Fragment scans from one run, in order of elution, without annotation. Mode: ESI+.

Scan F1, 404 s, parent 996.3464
88.114 40, 996.355 100

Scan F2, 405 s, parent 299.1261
59.069 5, 96.953 29, 112.929 10, 123.042 8, 130.938 92, 180.984 2, 187.000 100, 236.946 11, 243.065 60, 299.124 85

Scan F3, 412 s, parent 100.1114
53.042 4, 55.058 92, 55.079 3, 58.073 3, 59.070 3, 83.087 62, 100.115 100

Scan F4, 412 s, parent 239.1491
84.083 5, 105.035 43, 110.026 22, 127.048 18, 137.110 25, 152.076 19, 155.047 49, 163.075 100, 179.073 21, 197.094 67

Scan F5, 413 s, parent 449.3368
59.063 72, 449.338 100

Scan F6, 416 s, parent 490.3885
83.089 5, 88.114 2, 100.114 59, 149.021 3, 391.284 8, 395.231 3, 472.342 4, 490.391 100

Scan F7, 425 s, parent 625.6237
74.099 23, 252.272 2, 264.269 38, 282.281 4, 516.510 9, 516.533 2, 534.524 86, 552.532 28, 625.623 100

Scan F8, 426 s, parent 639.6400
88.114 49, 252.270 1, 264.268 11, 282.278 1, 516.513 3, 534.523 31, 552.536 13, 639.637 100

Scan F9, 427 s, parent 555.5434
252.266 3, 253.277 3, 264.268 15, 265.272 36, 266.276 29, 267.279 12, 282.280 2, 283.286 3, 284.285 8, 285.287 4, 519.521 7, 535.528 10, 537.535 100, 555.544 23

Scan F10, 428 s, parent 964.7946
413.267 14, 574.516 100, 964.796 30

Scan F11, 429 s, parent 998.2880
223.064 3, 266.999 5, 281.052 14, 297.082 3, 341.018 14, 355.070 35, 371.102 42, 415.037 3, 429.089 33, 445.121 28, 503.108 17, 519.139 6, 963.250 24, 998.286 100

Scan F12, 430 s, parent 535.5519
252.269 8, 253.272 9, 264.270 92, 265.274 100, 270.282 3, 271.284 3, 282.280 13, 283.283 14, 505.520 9, 517.518 20

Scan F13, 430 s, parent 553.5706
252.269 5, 253.273 4, 264.270 47, 265.273 49, 282.280 7, 283.284 6, 505.520 4, 517.520 13, 535.529 100

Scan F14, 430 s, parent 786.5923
125.004 1, 184.074 16, 207.997 3, 574.528 2, 579.541 1, 786.601 100

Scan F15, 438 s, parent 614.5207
100.113 32, 133.085 4, 266.997 3, 281.017 10, 295.032 5, 309.039 4, 429.238 14, 521.255 3, 549.332 5, 563.341 19, 579.363 3, 579.384 13, 597.390 8, 614.520 100

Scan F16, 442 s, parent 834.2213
223.064 4, 266.998 4, 281.053 7, 297.083 2, 299.066 1, 341.017 5, 355.070 26, 371.100 25, 429.088 9, 445.118 11, 521.119 1, 580.530 1, 774.477 2, 834.217 100

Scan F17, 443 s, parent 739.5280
259.944 4, 413.281 3, 445.199 12, 506.254 4, 543.178 12, 556.503 35, 568.203 5, 579.538 100, 580.552 8, 586.225 28, 599.214 12, 629.262 18, 680.507 55, 715.458 14

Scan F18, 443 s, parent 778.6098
579.535 56, 720.552 27, 778.606 100

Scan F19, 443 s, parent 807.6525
579.533 100, 580.540 4, 624.575 2, 720.555 58, 748.555 2, 807.659 68

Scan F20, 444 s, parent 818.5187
445.206 4, 488.248 2, 715.459 17, 758.503 100, 818.525 34

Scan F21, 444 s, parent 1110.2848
164.008 3, 579.534 12, 601.516 2, 699.496 4, 720.538 4, 720.566 2, 742.537 73, 743.528 6, 743.562 2, 851.448 4, 1110.295 100

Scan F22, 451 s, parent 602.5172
88.077 4, 88.113 51, 417.270 10, 602.515 100

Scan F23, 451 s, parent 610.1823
73.049 2, 147.068 2, 221.083 12, 266.996 9, 281.051 11, 341.010 2, 355.071 50, 400.988 9, 415.023 2, 415.039 3, 489.053 2, 489.066 2, 577.142 3, 610.183 100

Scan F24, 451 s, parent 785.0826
146.981 18, 455.250 4, 579.534 27, 580.536 15, 601.514 62, 602.520 36, 725.509 99, 726.508 71, 785.085 100

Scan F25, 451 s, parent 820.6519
184.074 12, 762.600 100, 820.655 21

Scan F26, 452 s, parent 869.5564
533.340 2, 579.533 3, 601.513 6, 725.503 14, 784.583 82, 825.577 3, 869.558 100

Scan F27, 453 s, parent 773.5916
184.073 15, 492.339 2, 579.541 3, 601.516 6, 725.515 14, 762.601 100, 763.602 6, 773.591 8

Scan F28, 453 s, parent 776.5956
579.542 31, 585.538 8, 585.556 4, 591.361 5, 601.525 4, 609.268 13, 663.457 12, 709.533 7, 716.456 6, 716.480 3, 725.516 19, 767.618 4, 768.611 95, 776.587 100

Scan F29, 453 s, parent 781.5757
118.122 7, 357.188 1, 492.307 2, 492.347 19, 492.381 1, 493.348 2, 511.325 3, 579.533 4, 598.566 2, 646.448 11, 654.275 4, 663.473 3, 722.550 3, 781.576 100

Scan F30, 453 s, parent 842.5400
579.537 3, 601.492 1, 601.520 6, 723.210 2, 725.511 12, 784.581 61, 792.542 1, 839.846 1, 842.543 100

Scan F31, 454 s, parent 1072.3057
221.085 2, 267.000 3, 281.052 9, 297.084 2, 341.019 9, 355.071 30, 371.103 31, 429.090 22, 445.121 24, 503.109 12, 519.140 4, 577.128 3, 1037.272 23, 1072.305 100

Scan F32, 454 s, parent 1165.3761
601.517 4, 725.508 9, 784.583 100, 785.586 11, 1165.378 70

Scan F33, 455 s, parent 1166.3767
601.512 4, 602.523 4, 725.508 9, 726.509 7, 727.509 2, 784.578 90, 785.585 80, 786.590 22, 1166.379 100

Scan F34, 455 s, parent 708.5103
439.209 2, 495.261 14, 551.314 8, 551.336 15, 593.548 1, 607.390 38, 663.453 61, 708.504 100

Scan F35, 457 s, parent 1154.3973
100.113 3, 184.073 5, 579.525 3, 601.509 3, 725.511 5, 762.603 63, 763.603 10, 784.582 69, 785.582 6, 785.610 2, 786.591 2, 1154.385 100

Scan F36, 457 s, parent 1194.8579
601.527 3, 619.285 2, 725.490 5, 725.513 7, 726.501 3, 784.584 96, 785.581 24, 786.596 5, 841.408 3, 842.566 3, 843.534 3, 1163.353 3, 1172.830 3, 1194.849 100

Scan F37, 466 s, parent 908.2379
207.032 1, 223.063 2, 266.999 3, 281.051 6, 297.081 2, 341.018 7, 355.070 21, 371.102 22, 429.089 11, 445.120 14, 503.107 2, 519.140 2, 521.119 1, 908.238 100

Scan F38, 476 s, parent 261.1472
98.974 79, 99.978 26, 141.035 42, 158.993 22, 159.992 11, 160.037 100, 183.002 12, 201.055 25, 201.106 12

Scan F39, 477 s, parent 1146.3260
221.084 2, 266.999 2, 281.051 6, 341.018 6, 355.070 21, 371.102 20, 429.090 18, 445.121 15, 503.107 6, 519.140 3, 577.124 2, 1095.259 1, 1111.289 17, 1146.325 100

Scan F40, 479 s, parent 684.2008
147.065 2, 207.032 3, 221.084 6, 266.999 3, 281.053 4, 295.103 1, 324.985 1, 341.018 22, 355.070 13, 400.985 2, 429.090 30, 475.004 1, 489.054 1, 684.205 100

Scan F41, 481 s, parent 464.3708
74.098 100, 88.111 6, 171.139 2, 341.023 3, 343.013 5, 419.325 5, 431.075 8, 447.279 5, 464.375 75

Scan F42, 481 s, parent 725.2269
59.063 10, 335.129 5, 413.258 5, 690.499 3, 706.963 1, 725.226 100

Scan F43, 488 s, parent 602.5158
88.114 41, 133.087 2, 283.262 3, 415.247 1, 416.254 4, 416.271 1, 417.262 6, 525.203 1, 525.225 3, 537.244 2, 602.517 100

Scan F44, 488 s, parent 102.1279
58.068 16, 60.048 70, 60.084 17, 72.083 3, 74.099 10, 102.129 100

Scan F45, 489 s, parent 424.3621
89.061 8, 133.084 15, 151.092 3, 177.106 14, 239.148 100, 407.337 40, 424.360 59

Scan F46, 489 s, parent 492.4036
88.114 5, 101.114 5, 102.128 100, 149.021 5, 307.104 7, 307.118 3, 363.176 18, 391.283 4, 419.241 8, 447.353 3, 475.193 5, 475.297 17, 475.311 11, 492.411 54

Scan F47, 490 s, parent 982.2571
223.063 1, 266.998 2, 281.052 5, 297.081 2, 341.019 6, 355.070 20, 371.102 20, 415.037 1, 429.090 10, 445.121 15, 503.108 2, 519.136 3, 979.088 1, 982.257 100

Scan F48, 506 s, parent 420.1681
240.946 7, 266.960 17, 268.974 13, 281.011 16, 294.993 10, 297.013 46, 309.051 7, 313.005 67, 325.042 100, 343.047 12, 355.085 17, 385.137 20, 402.156 11, 403.144 19

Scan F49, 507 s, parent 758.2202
147.065 2, 207.032 2, 221.085 4, 266.998 1, 281.051 18, 295.103 1, 326.967 2, 341.018 9, 355.071 6, 415.037 6, 429.090 9, 503.109 14, 741.195 1, 758.223 100

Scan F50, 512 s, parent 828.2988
88.113 41, 201.037 4, 243.075 5, 351.123 3, 646.476 4, 743.467 4, 768.156 10, 825.644 2, 828.298 100

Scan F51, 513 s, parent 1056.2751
223.064 1, 267.000 2, 281.051 4, 297.082 1, 341.019 4, 355.071 15, 371.102 18, 415.036 1, 429.087 9, 445.121 12, 503.107 2, 519.138 2, 593.156 1, 1056.276 100

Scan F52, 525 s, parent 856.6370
521.258 6, 761.505 100, 773.540 62, 791.551 82, 803.593 4, 821.597 29, 856.641 99

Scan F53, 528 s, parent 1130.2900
223.063 1, 266.998 1, 281.051 3, 297.083 1, 341.018 4, 355.070 13, 371.102 18, 415.036 1, 429.089 8, 445.121 12, 503.107 2, 519.139 3, 1130.295 100

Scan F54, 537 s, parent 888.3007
74.098 14, 825.476 2, 828.427 4, 853.741 6, 888.307 100

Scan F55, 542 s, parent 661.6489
346.337 7, 360.352 7, 626.612 100, 661.650 10

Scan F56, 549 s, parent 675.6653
360.353 39, 640.629 100, 658.641 3, 675.667 15

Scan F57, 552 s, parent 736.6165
179.002 35, 194.996 5, 431.281 41, 433.266 6, 447.283 5, 449.293 10, 519.437 8, 579.543 4, 611.232 8, 683.564 20, 701.577 100, 718.600 6, 719.586 14, 736.616 81

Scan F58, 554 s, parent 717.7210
59.064 100, 60.065 8, 60.084 13, 184.073 24, 360.352 7, 640.624 27, 715.389 5

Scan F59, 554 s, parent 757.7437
55.056 1, 83.085 1, 100.113 23, 337.242 15, 338.245 11, 397.307 2, 398.298 1, 416.304 1, 503.102 1, 696.557 1, 696.603 3, 697.591 32, 755.305 1, 757.744 100

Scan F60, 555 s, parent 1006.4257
640.640 4, 677.105 7, 677.609 77, 678.087 4, 678.109 16, 678.139 2, 680.620 10, 696.582 3, 908.502 2, 1006.429 100

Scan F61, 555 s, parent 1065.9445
149.023 11, 167.032 3, 279.158 7, 360.354 5, 391.285 100, 408.310 4, 640.626 75, 658.644 4, 675.670 22, 1065.941 25

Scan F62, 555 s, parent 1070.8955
413.268 100, 679.629 3, 680.621 97, 1070.894 85

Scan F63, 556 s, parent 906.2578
207.032 1, 221.085 4, 266.998 1, 281.051 5, 295.103 1, 341.018 6, 355.070 14, 400.984 1, 415.037 1, 429.088 20, 503.108 2, 651.144 1, 889.230 1, 906.259 100

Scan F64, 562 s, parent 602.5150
88.114 63, 415.245 2, 416.259 6, 417.261 11, 525.226 3, 537.242 2, 537.261 2, 555.256 2, 602.514 100

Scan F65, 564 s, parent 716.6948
59.064 11, 88.112 5, 356.977 5, 397.014 2, 411.025 3, 445.212 5, 446.218 3, 503.314 1, 578.723 1, 609.259 5, 627.264 1, 681.594 1, 699.491 4, 716.696 100

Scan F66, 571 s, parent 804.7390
221.046 9, 281.051 14, 341.018 12, 355.071 34, 371.103 24, 413.265 100, 414.272 94, 429.088 12, 500.688 9, 744.456 24, 744.625 38, 751.479 9, 786.683 23, 804.735 58

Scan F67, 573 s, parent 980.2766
147.066 1, 207.032 1, 221.084 4, 281.051 9, 295.104 2, 341.018 5, 355.070 9, 369.122 1, 415.037 2, 429.089 14, 503.108 11, 963.250 2, 963.728 1, 980.277 100

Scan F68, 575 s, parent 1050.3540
88.113 38, 925.762 1, 936.545 1, 937.544 4, 937.577 1, 963.759 2, 983.755 1, 988.795 1, 990.506 1, 997.637 4, 999.801 8, 999.859 1, 1015.815 2, 1050.352 100

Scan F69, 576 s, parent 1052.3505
88.114 23, 224.951 1, 430.090 3, 731.518 3, 984.780 11, 992.175 4, 992.266 1, 992.420 2, 992.706 3, 998.603 8, 1016.845 4, 1017.575 4, 1017.849 2, 1052.357 100

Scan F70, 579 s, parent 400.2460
74.098 7, 88.113 100, 279.932 3, 339.941 2, 339.981 6, 400.250 46

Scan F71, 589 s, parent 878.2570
207.031 3, 223.064 10, 267.001 11, 281.052 31, 297.088 12, 341.017 26, 355.070 65, 356.074 4, 371.101 56, 429.087 46, 445.118 28, 503.102 7, 578.517 6, 878.252 100

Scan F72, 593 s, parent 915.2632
207.033 4, 223.064 9, 266.999 12, 281.051 27, 297.084 9, 341.018 23, 355.071 74, 371.102 66, 372.102 4, 429.089 35, 445.121 33, 503.107 10, 519.136 4, 915.265 100

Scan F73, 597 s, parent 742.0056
576.848 1, 577.853 26, 659.932 12, 742.011 100

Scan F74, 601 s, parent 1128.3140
207.032 1, 221.085 4, 281.052 5, 295.104 2, 341.019 3, 355.071 13, 369.123 1, 415.037 1, 429.090 14, 503.108 5, 577.126 2, 651.145 1, 1111.291 4, 1128.315 100

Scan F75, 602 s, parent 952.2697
207.034 4, 223.064 6, 267.000 8, 281.053 23, 297.082 8, 341.018 21, 355.070 62, 371.103 71, 429.090 35, 445.121 34, 503.107 12, 519.141 4, 845.547 4, 952.275 100

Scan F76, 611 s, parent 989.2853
207.028 4, 223.062 4, 266.998 9, 281.052 20, 297.082 8, 341.017 18, 355.070 64, 371.101 55, 429.090 30, 445.123 29, 503.100 10, 519.135 3, 888.232 9, 989.283 100

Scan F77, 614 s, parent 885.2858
579.826 3, 580.830 34, 581.836 20, 582.838 2, 611.881 2, 612.886 18, 613.890 9, 885.292 100

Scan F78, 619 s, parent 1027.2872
267.002 6, 281.048 9, 341.017 9, 355.068 25, 356.074 9, 357.070 6, 371.101 30, 372.100 5, 429.092 14, 430.083 7, 445.116 17, 447.128 6, 921.299 7, 1027.289 100

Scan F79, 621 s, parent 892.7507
295.067 4, 323.099 21, 351.129 2, 533.331 2, 575.380 34, 591.379 3, 603.403 3, 799.630 4, 815.626 10, 827.663 100, 845.677 14, 857.711 92, 875.721 23, 892.746 67

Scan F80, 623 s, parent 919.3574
612.888 9, 613.891 68, 614.894 93, 615.902 13, 919.353 100

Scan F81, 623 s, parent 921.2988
611.877 1, 612.887 1, 613.892 3, 614.896 11, 615.899 18, 616.902 16, 617.907 1, 632.858 1, 633.862 1, 921.304 100

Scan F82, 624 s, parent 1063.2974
281.044 11, 355.075 20, 371.096 15, 429.089 11, 445.120 11, 613.891 6, 614.905 9, 920.294 23, 921.292 38, 923.282 8, 923.314 20, 923.339 6, 1003.276 100, 1063.305 58

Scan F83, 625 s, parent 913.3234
607.854 4, 608.861 36, 609.868 43, 610.874 35, 611.880 27, 612.886 15, 613.893 7, 614.898 1, 913.320 100

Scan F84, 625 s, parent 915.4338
609.868 13, 610.873 93, 611.880 100, 612.885 71, 613.892 31, 614.894 5

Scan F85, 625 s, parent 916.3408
610.874 12, 611.879 71, 612.885 67, 613.891 36, 614.896 5, 916.337 100

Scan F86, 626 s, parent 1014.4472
113.075 7, 114.091 21, 115.090 39, 116.146 76, 117.145 4, 118.091 6, 608.856 13, 612.900 13, 913.272 100, 922.294 21, 954.399 11

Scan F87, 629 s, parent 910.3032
604.835 1, 605.844 13, 606.848 16, 607.856 15, 608.861 13, 609.868 11, 610.872 8, 611.879 6, 612.888 3, 613.891 1, 910.303 100

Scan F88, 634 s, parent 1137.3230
221.084 2, 223.062 1, 267.000 3, 281.051 9, 297.082 2, 341.017 9, 355.071 27, 371.102 29, 429.089 16, 445.120 16, 446.120 1, 503.108 5, 519.141 2, 1137.318 100

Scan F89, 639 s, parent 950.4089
612.885 2, 613.892 25, 614.897 2, 644.941 4, 645.948 48, 646.952 4, 950.410 100

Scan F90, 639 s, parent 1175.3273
266.998 3, 281.048 6, 341.018 8, 342.019 3, 355.069 18, 356.071 8, 357.071 3, 371.102 24, 372.100 4, 429.087 16, 445.117 14, 446.120 3, 519.138 4, 1175.334 100

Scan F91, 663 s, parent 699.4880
253.253 1, 369.354 4, 370.354 2, 429.255 1, 579.536 23, 601.518 26, 699.494 100

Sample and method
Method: positive mode
Material: lipid standards
Run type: standard
Data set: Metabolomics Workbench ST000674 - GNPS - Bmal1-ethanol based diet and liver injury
